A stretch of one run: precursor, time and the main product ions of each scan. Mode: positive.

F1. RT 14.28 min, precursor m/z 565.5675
mass = { 101.0706,102.1246,135.0031,198.1152,226.9041,226.9563,238.8386,245.9741,268.8476,269.1374,271.9816,281.3004,282.2774,283.2812,284.2828,294.9369,295.1060,299.3048,300.3058,309.3214,310.3109,311.3098,312.3265,315.1894,327.3357,327.9550,328.3419,364.8073,431.9081,452.8671,516.9727,562.3485,562.4084,563.3278,563.3975,565.5685 };
abundance = { 4.48,4.10,3.23,5.22,3.36,3.98,4.48,3.48,2.98,4.10,4.85,17.66,100.00,18.29,4.35,3.98,3.85,15.92,3.85,10.70,93.65,32.08,3.61,3.11,20.02,4.73,8.95,3.61,2.98,3.23,4.10,3.48,4.35,3.36,3.11,79.98 };

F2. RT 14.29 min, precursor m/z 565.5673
mass = { 80.9453,101.0682,111.1179,135.0056,140.1267,146.1342,147.0172,167.1060,206.8860,216.9120,281.2668,281.2935,282.2791,283.2824,283.3117,284.2916,299.3063,300.3260,309.3275,310.3120,311.3173,312.3191,313.1335,316.9853,327.3361,328.3371,388.1736,441.1364,494.9371,495.0339,501.9854,508.9829,518.3053,562.3346,562.3985,565.5691 };
abundance = { 1.59,1.66,1.87,2.38,1.73,2.16,1.59,1.73,2.45,2.81,3.10,9.80,62.99,7.35,2.16,3.24,11.74,3.17,11.60,68.80,19.09,3.67,1.95,1.95,13.98,1.80,1.73,2.16,2.31,2.16,1.73,1.95,1.66,3.39,3.10,100.00 };

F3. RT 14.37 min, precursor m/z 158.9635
mass = { 90.9756,102.1127 };
abundance = { 100.00,2.49 };

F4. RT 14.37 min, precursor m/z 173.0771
mass = { 149.9400,173.0777 };
abundance = { 4.48,100.00 };

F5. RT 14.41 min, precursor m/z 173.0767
mass = { 172.0697,172.0995,173.0770 };
abundance = { 6.30,12.22,100.00 };

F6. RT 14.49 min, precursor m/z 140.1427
mass = { 80.9462,82.9454,111.0881,114.1030,116.0117,116.9708,118.9627,135.9707,140.1434 };
abundance = { 18.70,30.54,9.54,11.83,8.78,11.07,14.12,8.78,100.00 };

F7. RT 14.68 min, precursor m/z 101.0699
mass = { 76.9278,79.9944,88.0017,89.0007,94.0879,98.0050,99.0054,101.0700 };
abundance = { 7.92,9.24,11.55,24.76,11.22,31.69,10.89,100.00 };

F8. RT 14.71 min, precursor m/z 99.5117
mass = { 77.9983,78.9979,87.0047,88.0035,89.0002,90.9447,91.0100,94.9428,96.0083,97.0085,98.0094 };
abundance = { 11.49,5.94,37.94,28.52,11.10,3.74,3.35,2.32,40.14,100.00,8.13 };

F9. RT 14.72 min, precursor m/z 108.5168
mass = { 86.0049,87.0045,88.0019,90.8962,95.0113,96.0094,97.0104,98.0125,99.0116,99.9381,100.0142,100.0454,103.9553,105.0177 };
abundance = { 16.30,100.00,7.33,4.28,13.65,37.06,15.48,48.68,14.05,3.26,4.48,4.07,4.28,7.13 };

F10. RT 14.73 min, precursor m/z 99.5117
mass = { 74.9381,76.9298,79.9968,82.0647,87.0034,88.0034,89.0006,89.9500,90.0092,90.9473,96.0085,97.0086,97.9838,98.0072 };
abundance = { 5.38,4.03,3.88,4.93,60.25,32.13,4.33,4.63,4.48,11.36,100.00,64.55,4.33,36.04 };

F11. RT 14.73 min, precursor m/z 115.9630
mass = { 74.9367,74.9759,83.9491,88.9675,92.9486,95.9511,102.9455,104.9509,105.9510,106.9871,108.9597,110.9594,114.0227,115.9631 };
abundance = { 28.12,1.49,2.44,1.89,25.46,6.92,5.42,1.18,3.22,1.81,1.89,7.78,1.89,100.00 };

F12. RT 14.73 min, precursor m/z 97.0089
mass = { 86.0064,87.0042,95.0111 };
abundance = { 16.39,100.00,15.30 };

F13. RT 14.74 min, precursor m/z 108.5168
mass = { 77.9983,82.9950,86.0059,86.0253,87.0035,89.9064,90.9012,95.0086,96.0087,97.0051,98.0140,99.9475,105.0112,106.0143 };
abundance = { 3.47,4.31,23.61,5.42,100.00,2.78,2.78,3.75,47.36,6.81,18.33,3.75,11.66,4.44 };

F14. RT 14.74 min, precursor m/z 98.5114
mass = { 77.9979,79.0000,87.0039,88.0021,89.0025,95.0116,95.8962,96.0086,96.0365,96.1022,97.0101 };
abundance = { 13.71,13.05,84.96,32.45,13.05,10.70,8.70,100.00,4.35,17.72,71.92 };

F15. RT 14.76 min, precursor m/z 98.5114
mass = { 79.9914,82.9948,86.0032,86.0240,86.9679,87.0031,87.0713,88.0029,90.0083,90.9472,92.9426,95.0063,96.0084,96.0651,97.0076 };
abundance = { 2.79,3.51,5.26,3.30,2.48,100.00,3.41,14.25,6.29,6.50,4.64,6.71,68.60,2.58,17.24 };

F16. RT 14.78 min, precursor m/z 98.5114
mass = { 78.0006,86.0056,87.0039,87.1146,88.9506,90.9480,91.0086,95.0108,96.0090 };
abundance = { 5.55,6.29,100.00,2.61,4.33,3.43,2.37,7.68,57.86 };

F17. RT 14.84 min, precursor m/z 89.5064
mass = { 77.9989,86.0066,87.0040,88.0053 };
abundance = { 6.94,6.09,100.00,2.73 };

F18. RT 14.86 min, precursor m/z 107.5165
mass = { 78.0010,78.9399,86.0042,87.0056,88.9183,88.9513,93.0174,95.0112,96.0105 };
abundance = { 13.29,19.08,27.17,42.19,12.14,12.14,15.03,100.00,13.29 };

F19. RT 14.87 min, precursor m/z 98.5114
mass = { 86.0061,87.0033,88.9524,95.0119,96.0082,97.0114 };
abundance = { 11.16,100.00,2.41,4.64,69.73,7.34 };

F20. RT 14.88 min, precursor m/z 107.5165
mass = { 74.9716,81.9995,86.0062,93.0207,96.0090,97.9528,100.9905,104.0151 };
abundance = { 29.79,42.55,100.00,31.91,32.98,32.98,22.34,35.11 };

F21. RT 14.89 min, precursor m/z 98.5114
mass = { 77.9986,86.0072,87.0032,90.9436,95.0116,96.0085 };
abundance = { 15.80,10.98,100.00,4.97,5.32,74.95 };

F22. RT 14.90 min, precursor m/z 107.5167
mass = { 85.9449,86.0057,93.0174,95.0122,96.0100 };
abundance = { 17.53,100.00,61.87,83.50,23.71 };

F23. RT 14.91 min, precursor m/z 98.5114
mass = { 77.9989,86.0056,87.0039,90.9465,95.0108,96.0085,97.0017 };
abundance = { 9.47,8.07,96.58,4.89,9.30,100.00,3.36 };

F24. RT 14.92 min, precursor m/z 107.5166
mass = { 84.0154,86.0040,87.0041,93.0222,95.0107,96.0077,97.0263 };
abundance = { 55.57,100.00,80.57,31.47,55.57,40.75,31.47 };

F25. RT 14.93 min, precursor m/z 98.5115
mass = { 77.9982,86.0060,87.0038,88.0036,90.9463,95.0095,96.0088 };
abundance = { 8.78,7.21,100.00,4.79,5.64,5.35,74.22 };

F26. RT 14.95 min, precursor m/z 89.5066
mass = { 77.9987,86.0051,87.0038,88.0055 };
abundance = { 4.79,3.37,100.00,3.48 };

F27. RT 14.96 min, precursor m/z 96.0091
mass = { 77.9985,83.0384,85.9835,86.0064,87.0043,87.8998,90.9474,92.0429,94.0637,96.0082 };
abundance = { 4.24,2.39,3.24,28.86,100.00,2.39,5.63,2.55,2.16,56.54 };

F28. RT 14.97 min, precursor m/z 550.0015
mass = { 115.9590,133.9707,166.9342,184.9501,308.8108,433.9400,434.9401,453.9449,517.9755,525.9889,526.5007,526.9926,527.4966,527.9968,536.9961,537.5031,537.9977,538.5007,538.9994,539.5012,540.0061,540.4997,541.0106,545.9528,550.0005 };
abundance = { 17.07,18.48,2.06,3.95,3.99,4.07,2.75,3.60,4.93,6.82,3.04,94.19,17.83,5.87,2.53,7.12,2.83,100.00,27.73,7.59,4.07,3.90,2.57,2.62,2.19 };

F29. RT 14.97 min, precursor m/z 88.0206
mass = { 76.9332,77.0019,77.9980,79.9959,81.9379,82.9968,86.0060 };
abundance = { 10.37,19.62,66.38,7.84,15.12,7.28,100.00 };

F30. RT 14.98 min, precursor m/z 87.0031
mass = { 77.9986,82.9974,84.9587,87.0042 };
abundance = { 10.86,2.19,3.17,100.00 };

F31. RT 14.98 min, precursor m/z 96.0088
mass = { 76.9997,77.0376,77.9992,81.9383,84.0154,85.0064,86.0049,86.0783,87.0034,87.0314,87.0652,87.0799,87.1067,88.9541,89.9626,90.9458,93.9545,94.0654,96.0093 };
abundance = { 3.78,3.31,9.34,3.90,2.25,7.56,27.54,3.90,100.00,4.49,3.90,3.31,3.31,2.96,3.31,4.73,3.07,3.90,43.73 };

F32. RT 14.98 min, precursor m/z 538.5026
mass = { 289.0053,294.9405,316.9546,320.8241,322.8358,339.7004,339.8200,352.1705,357.3811,368.8321,375.7378,387.0276,399.3069,432.8300,433.9447,435.1637,435.2221,452.8490,471.8655,474.6757,483.3555,487.8303,492.7662,492.9357,493.1237,493.6629,498.4911,500.9882,507.5018,510.0000,510.5001,510.7001,512.8302,513.1382,518.9978,528.0109 };
abundance = { 11.26,7.78,9.92,13.67,14.21,8.58,7.24,10.72,8.04,8.58,7.51,7.24,8.04,8.04,7.78,7.78,7.24,9.38,10.72,7.51,11.53,8.85,9.65,8.58,14.75,7.51,11.26,8.58,30.30,100.00,13.13,8.31,10.46,10.19,20.10,8.04 };

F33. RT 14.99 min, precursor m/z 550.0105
mass = { 74.9334,95.0084,115.9580,131.9715,133.9699,151.9774,202.9598,296.9007,411.9478,433.9440,453.9568,470.9879,525.9922,526.4864,526.9932,527.4952,527.9861,528.9928,529.4929,537.4937,538.0133,538.5021,538.9989,539.5070,539.9998,540.4992 };
abundance = { 3.47,2.04,25.61,2.87,17.47,2.57,2.19,2.23,2.23,3.02,2.49,2.23,3.77,2.26,100.00,14.40,7.85,2.87,2.49,4.87,2.53,99.12,18.48,10.38,3.47,2.98 };

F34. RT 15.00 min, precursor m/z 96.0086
mass = { 77.9984,81.9334,86.0069,87.0034,88.9520,90.9328,90.9485,94.0644,96.0089 };
abundance = { 7.11,2.21,23.21,100.00,2.35,2.21,6.42,5.32,48.19 };

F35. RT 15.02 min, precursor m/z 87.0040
mass = { 76.9998,77.9997,84.9425,84.9606,85.0078,87.0041 };
abundance = { 2.58,3.82,1.40,7.48,1.72,100.00 };

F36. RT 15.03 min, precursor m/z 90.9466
mass = { 77.9986,87.0037,88.0016,90.9460 };
abundance = { 9.04,100.00,3.46,12.48 };

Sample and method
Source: Mus musculus
Mass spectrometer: Bruker impact HD (Q-TOF)
Sample: time: embryonic day 15.5
Project: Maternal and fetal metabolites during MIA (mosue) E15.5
